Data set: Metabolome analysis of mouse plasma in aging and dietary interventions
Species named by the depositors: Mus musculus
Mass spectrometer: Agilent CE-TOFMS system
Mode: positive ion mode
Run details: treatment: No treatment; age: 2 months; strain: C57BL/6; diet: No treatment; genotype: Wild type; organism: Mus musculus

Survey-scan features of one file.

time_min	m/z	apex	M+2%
13.65	135.024	3.0e3	-
13.65	197.229	2.4e3	-
13.66	377.322	3.0e3	-
13.68	66.648	4.6e3	-
13.68	116.986	4.4e3	-
13.68	64.985	2.9e3	-
13.69	152.586	2.5e3	-
13.69	67.635	2.2e3	-
13.70	97.171	4.5e3	-
13.70	97.203	3.1e3	-
13.70	101.009	2.3e3	-
13.71	153.031	6.6e3	-
13.73	129.029	7.5e3	-
13.73	93.050	4.6e3	-
13.73	68.019	4.1e3	-
13.74	162.995	3.4e3	-
13.76	116.986	4.7e3	-
13.76	107.069	3.8e3	-
13.76	309.171	3.4e3	-
13.76	316.287	3.2e3	-
13.77	144.140	6.5e3	-
13.77	66.390	6.2e3	-
13.77	66.681	4.2e3	-
13.78	67.541	2.2e3	-
13.79	129.033	7.3e3	-
13.80	66.024	8.8e3	-
13.80	64.019	2.4e3	-
13.81	125.039	3.2e3	-
13.81	122.059	2.3e3	-
13.83	116.996	4.8e3	-
13.83	67.026	3.2e3	-
13.84	153.035	7.0e3	-
13.84	66.493	5.2e3	-
13.84	162.991	4.7e3	-
13.84	135.023	3.5e3	-
13.85	165.008	2.6e3	-
13.86	130.158	5.1e3	-
13.86	68.023	4.0e3	-
13.86	66.865	3.5e3	-
13.86	182.038	3.1e3	-
